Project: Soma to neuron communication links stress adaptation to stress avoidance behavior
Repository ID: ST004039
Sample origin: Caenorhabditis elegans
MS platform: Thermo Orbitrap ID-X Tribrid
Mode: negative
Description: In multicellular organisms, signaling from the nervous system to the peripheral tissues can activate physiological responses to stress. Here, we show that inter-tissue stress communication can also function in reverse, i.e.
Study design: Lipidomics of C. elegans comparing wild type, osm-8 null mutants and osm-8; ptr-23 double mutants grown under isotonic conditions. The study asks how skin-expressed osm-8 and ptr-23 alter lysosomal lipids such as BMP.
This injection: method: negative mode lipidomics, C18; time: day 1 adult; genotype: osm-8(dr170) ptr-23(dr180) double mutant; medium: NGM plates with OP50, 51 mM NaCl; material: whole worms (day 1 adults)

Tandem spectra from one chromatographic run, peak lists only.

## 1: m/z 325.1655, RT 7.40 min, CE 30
[281.2123, 1.00; 325.1694, 0.89]

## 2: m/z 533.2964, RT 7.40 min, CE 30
[59.0135, 0.72; 97.0658, 1.00; 192.9381, 0.51; 438.0790, 0.66; 488.3270, 0.70]

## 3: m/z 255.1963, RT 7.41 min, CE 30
[255.0869, 0.01; 255.1231, 0.01; 255.1623, 0.01; 255.1971, 0.11; 255.2325, 1.00; 255.2597, 0.01]

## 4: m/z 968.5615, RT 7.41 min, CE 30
[111.1899, 0.08; 141.0167, 1.00; 217.0047, 0.09; 221.3611, 0.07; 236.5662, 0.08; 910.0070, 0.09]

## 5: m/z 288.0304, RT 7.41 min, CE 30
[59.0138, 1.00; 185.9632, 0.05; 203.9727, 0.13; 227.9724, 0.15; 228.9813, 0.05]

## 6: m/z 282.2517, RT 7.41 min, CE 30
[83.0501, 0.10; 94.7759, 0.07; 244.0049, 0.05; 282.2521, 1.00]

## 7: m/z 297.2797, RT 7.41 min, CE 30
[59.0140, 0.17; 297.2816, 1.00]

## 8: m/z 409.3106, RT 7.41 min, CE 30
[77.8973, 0.01; 278.2638, 0.01; 297.7433, 0.01; 365.6775, 0.01; 409.3111, 1.00]

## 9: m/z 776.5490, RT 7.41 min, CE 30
[406.2607, 0.02; 758.8429, 0.02; 776.5505, 1.00]

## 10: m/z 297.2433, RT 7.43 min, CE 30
[59.0138, 0.06; 297.2442, 1.00]

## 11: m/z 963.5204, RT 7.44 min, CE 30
[241.0139, 0.35; 281.2505, 0.19; 301.2183, 0.26; 417.2417, 0.12; 579.2986, 0.10; 881.5171, 1.00; 882.5203, 0.23]

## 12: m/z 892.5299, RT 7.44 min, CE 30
[141.0169, 1.00; 147.8218, 0.05; 177.8215, 0.05; 177.8392, 0.06; 301.2190, 0.05]

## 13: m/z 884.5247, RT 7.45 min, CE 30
[192.9704, 0.10; 225.0017, 0.10; 241.0118, 0.12; 281.2478, 0.21; 282.2529, 0.25; 283.2534, 0.13; 301.2188, 0.38; 302.2203, 0.18; 336.0694, 0.11; 546.1066, 0.10; 635.0891, 0.12; 884.5295, 1.00]

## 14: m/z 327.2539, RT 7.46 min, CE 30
[59.0138, 0.35; 87.0090, 0.25; 113.0607, 0.20; 327.2567, 1.00]

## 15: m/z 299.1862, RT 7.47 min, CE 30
[58.9499, 0.19; 59.0138, 0.58; 87.0089, 0.48; 217.0041, 0.38; 233.2615, 0.23; 290.7016, 0.20; 299.1883, 1.00]

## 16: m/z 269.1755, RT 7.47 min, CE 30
[225.1492, 0.44; 269.1761, 1.00]

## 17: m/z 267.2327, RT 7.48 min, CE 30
[54.9838, 0.06; 267.2325, 1.00]

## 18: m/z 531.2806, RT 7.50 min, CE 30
[59.0140, 1.00; 65.5362, 0.42; 91.6985, 0.41; 118.9915, 0.53; 159.0858, 0.50]

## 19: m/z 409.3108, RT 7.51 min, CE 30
[409.1674, 0.01; 409.1968, 0.01; 409.3110, 1.00; 409.4252, 0.01; 409.4537, 0.01]

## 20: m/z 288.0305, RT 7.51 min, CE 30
[59.0138, 1.00; 185.9635, 0.06; 185.9990, 0.02; 203.9730, 0.11; 227.9728, 0.16; 228.9821, 0.03]

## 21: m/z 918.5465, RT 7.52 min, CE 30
[100.7155, 0.04; 122.6270, 0.05; 141.0168, 1.00; 205.9017, 0.04; 307.3416, 0.04]

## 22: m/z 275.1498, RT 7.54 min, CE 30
[59.0140, 0.94; 87.0087, 0.36; 87.1024, 0.29; 143.0710, 0.31; 200.8415, 0.28; 272.0425, 0.30; 275.1522, 1.00]

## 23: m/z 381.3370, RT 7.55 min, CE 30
[75.0541, 0.13; 109.1042, 0.16; 135.8677, 0.14; 381.3413, 1.00]

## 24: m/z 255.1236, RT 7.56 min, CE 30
[87.0086, 1.00; 255.1244, 0.80]

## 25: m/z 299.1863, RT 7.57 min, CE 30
[54.9226, 0.32; 59.0138, 0.90; 87.0087, 0.48; 137.0596, 0.34; 188.0710, 0.30; 299.1888, 1.00]

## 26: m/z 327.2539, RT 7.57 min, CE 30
[59.0140, 0.57; 87.0091, 0.21; 186.2029, 0.19; 309.2431, 0.21; 327.2580, 1.00]

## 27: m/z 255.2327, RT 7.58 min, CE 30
[87.0084, 0.01; 255.2325, 1.00]

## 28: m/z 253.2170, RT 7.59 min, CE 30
[209.1543, 0.67; 253.2181, 1.00]

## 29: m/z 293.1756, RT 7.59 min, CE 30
[193.1597, 1.00; 293.1768, 0.61]

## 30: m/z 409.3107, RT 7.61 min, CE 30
[59.0201, 0.04; 140.0142, 0.04; 184.7800, 0.04; 204.7640, 0.03; 409.3104, 1.00]

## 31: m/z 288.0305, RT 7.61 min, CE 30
[59.0138, 1.00; 185.9626, 0.05; 203.9730, 0.10; 227.9728, 0.17; 228.9805, 0.04]

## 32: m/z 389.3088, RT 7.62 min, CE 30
[59.0138, 1.00; 64.1130, 0.07; 87.0090, 0.09; 91.4354, 0.06; 317.7160, 0.06; 339.5120, 0.05; 380.4961, 0.06]

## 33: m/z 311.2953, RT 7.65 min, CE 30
[223.2074, 0.10; 311.2971, 1.00]

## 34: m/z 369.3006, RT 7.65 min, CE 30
[59.0139, 0.58; 61.3067, 0.21; 64.6687, 0.28; 74.8896, 0.19; 99.4620, 0.19; 218.2973, 0.22; 369.3044, 1.00]

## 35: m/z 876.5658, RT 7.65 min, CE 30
[110.8886, 0.53; 291.2313, 0.74; 292.2372, 0.87; 301.2193, 0.50; 302.2217, 1.00; 303.2252, 0.54; 468.3327, 0.46; 480.8438, 0.44; 751.4215, 0.48; 802.5334, 0.89]

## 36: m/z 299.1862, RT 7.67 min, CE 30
[59.0139, 0.89; 87.0088, 0.57; 299.1897, 1.00]

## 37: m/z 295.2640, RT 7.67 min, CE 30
[255.5403, 0.12; 295.2651, 1.00]

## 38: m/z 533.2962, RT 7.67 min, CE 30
[59.0139, 1.00; 64.9328, 0.65; 74.0136, 0.54; 97.0657, 0.83; 203.8409, 0.73]

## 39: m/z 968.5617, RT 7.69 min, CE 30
[121.9089, 0.02; 126.9479, 0.03; 141.0168, 1.00; 303.2321, 0.03; 357.0199, 0.03; 755.2366, 0.03; 914.3606, 0.03]

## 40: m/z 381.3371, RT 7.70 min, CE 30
[59.0142, 0.10; 72.0695, 0.10; 89.8996, 0.10; 97.0651, 0.09; 381.3409, 1.00]

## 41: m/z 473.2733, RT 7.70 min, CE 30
[59.0139, 1.00; 87.0087, 0.26; 97.0659, 0.22; 143.0717, 0.25]

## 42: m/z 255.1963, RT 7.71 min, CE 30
[255.1241, 0.01; 255.1602, 0.01; 255.1965, 0.14; 255.2322, 1.00; 255.2600, 0.01; 255.2686, 0.01]

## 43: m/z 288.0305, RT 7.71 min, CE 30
[59.0138, 1.00; 185.9630, 0.05; 203.9733, 0.12; 227.9723, 0.14; 228.9809, 0.05]

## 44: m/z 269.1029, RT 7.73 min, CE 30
[177.9725, 1.00]

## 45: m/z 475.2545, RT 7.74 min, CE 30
[59.0138, 1.00; 97.0659, 0.70; 99.0458, 0.61; 113.0611, 0.47; 204.2389, 0.43; 261.9593, 0.46]

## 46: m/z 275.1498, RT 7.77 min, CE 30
[59.0140, 0.77; 87.0086, 0.38; 99.0456, 0.32; 100.0183, 0.23; 275.1518, 1.00]

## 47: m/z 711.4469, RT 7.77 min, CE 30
[111.6597, 0.80; 183.7202, 0.73; 402.3140, 1.00; 587.0826, 0.75]

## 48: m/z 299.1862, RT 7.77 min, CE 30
[59.0140, 0.84; 87.0087, 0.46; 126.0334, 0.33; 217.0022, 0.69; 299.1891, 1.00]

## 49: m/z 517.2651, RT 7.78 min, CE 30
[57.0345, 0.56; 59.0137, 1.00; 60.9104, 0.39; 113.0606, 0.50; 126.9806, 0.34; 177.0111, 0.37; 207.0578, 0.42; 342.9861, 0.35]

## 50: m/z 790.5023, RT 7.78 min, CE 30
[168.0070, 0.09; 171.9319, 0.05; 182.1322, 0.05; 257.2287, 0.14; 277.2186, 0.14; 278.2220, 0.13; 279.2228, 0.06; 281.2487, 0.78; 301.2171, 1.00; 303.2330, 0.22; 304.2382, 0.18; 305.2422, 0.10; 506.2874, 0.09; 691.9324, 0.06; 790.4990, 0.39]

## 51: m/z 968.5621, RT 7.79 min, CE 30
[141.0167, 1.00; 191.8542, 0.14; 211.1571, 0.16; 212.0058, 0.15; 285.7998, 0.17; 565.2352, 0.18]

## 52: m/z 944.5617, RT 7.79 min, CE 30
[141.0169, 1.00; 277.2164, 0.05; 303.2333, 0.04; 334.6570, 0.04; 462.4896, 0.04]

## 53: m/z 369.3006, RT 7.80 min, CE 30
[59.0139, 0.71; 150.1362, 0.18; 243.1521, 0.21; 293.0069, 0.19; 369.3058, 1.00]

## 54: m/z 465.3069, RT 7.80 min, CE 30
[59.0139, 1.00; 146.8815, 0.25; 405.2871, 0.39]

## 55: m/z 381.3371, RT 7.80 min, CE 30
[57.3462, 0.14; 57.4521, 0.12; 58.3617, 0.13; 66.3200, 0.14; 100.6685, 0.13; 109.7532, 0.14; 133.2928, 0.13; 163.9550, 0.12; 217.0025, 0.19; 381.3425, 1.00]

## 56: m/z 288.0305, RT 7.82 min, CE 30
[59.0138, 1.00; 68.0934, 0.02; 125.1106, 0.02; 187.2278, 0.02; 203.9741, 0.09; 227.9723, 0.13; 228.9806, 0.04]

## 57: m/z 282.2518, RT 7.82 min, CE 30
[51.4121, 0.06; 77.5646, 0.06; 174.6735, 0.06; 201.0247, 0.08; 257.9739, 0.06; 282.2516, 1.00]

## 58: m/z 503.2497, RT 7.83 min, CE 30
[59.0140, 1.00; 102.6396, 0.35; 105.4654, 0.32; 113.0609, 0.35; 256.1477, 0.33]

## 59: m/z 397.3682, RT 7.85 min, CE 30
[80.9820, 0.09; 351.3653, 0.14; 365.6546, 0.10; 397.3737, 1.00]

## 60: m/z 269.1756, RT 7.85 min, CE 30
[73.0298, 0.65; 269.1773, 1.00]

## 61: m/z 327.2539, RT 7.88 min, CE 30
[59.0138, 0.35; 90.8872, 0.16; 113.0614, 0.23; 218.0195, 0.16; 283.1924, 0.16; 292.8110, 0.18; 327.2574, 1.00]

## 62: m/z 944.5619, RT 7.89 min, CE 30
[141.0168, 1.00; 279.2333, 0.07]

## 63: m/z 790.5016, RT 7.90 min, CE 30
[113.9769, 0.08; 257.2282, 0.12; 279.2325, 0.86; 280.2365, 1.00; 281.2418, 0.40; 286.1390, 0.08; 301.2168, 0.52; 302.2218, 0.25; 303.2243, 0.15; 440.0571, 0.09; 526.7961, 0.08]

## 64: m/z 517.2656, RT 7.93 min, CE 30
[59.0139, 1.00; 97.0651, 0.27; 100.9495, 0.24; 350.3331, 0.30]

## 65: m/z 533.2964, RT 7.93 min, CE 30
[57.0346, 0.55; 59.0139, 1.00; 113.0616, 0.54; 132.9280, 0.40; 261.7317, 0.42; 522.6913, 0.46]

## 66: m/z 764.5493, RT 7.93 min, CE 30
[103.9526, 0.11; 105.0402, 0.11; 267.3185, 0.12; 329.1057, 0.11; 691.5425, 0.28; 736.5288, 0.11; 764.5517, 1.00]

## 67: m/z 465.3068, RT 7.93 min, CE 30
[52.9481, 0.19; 59.0138, 1.00; 405.2858, 0.40]

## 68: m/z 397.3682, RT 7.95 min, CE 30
[59.0139, 0.15; 87.0089, 0.12; 143.0743, 0.10; 200.9958, 0.11; 397.3729, 1.00]

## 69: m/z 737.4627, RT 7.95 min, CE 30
[92.3137, 0.88; 148.4608, 0.93; 301.9619, 0.83; 306.2899, 0.95; 422.9362, 1.00]

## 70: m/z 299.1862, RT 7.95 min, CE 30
[57.0349, 0.33; 59.0139, 1.00; 64.0190, 0.26; 87.0090, 0.63; 113.0601, 0.32; 217.0047, 0.46; 299.1884, 0.71]

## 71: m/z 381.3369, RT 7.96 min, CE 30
[50.2166, 0.12; 52.3091, 0.10; 53.1349, 0.12; 78.8628, 0.12; 110.1247, 0.11; 129.7245, 0.11; 141.7616, 0.13; 156.8815, 0.12; 381.3409, 1.00]

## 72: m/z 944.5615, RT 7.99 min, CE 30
[141.0168, 1.00; 211.5923, 0.03; 279.2335, 0.04; 301.2187, 0.03]

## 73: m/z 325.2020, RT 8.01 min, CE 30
[198.8343, 0.85; 246.7649, 0.74; 281.2135, 0.72; 325.1992, 1.00]

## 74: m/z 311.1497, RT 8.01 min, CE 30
[223.2074, 1.00]
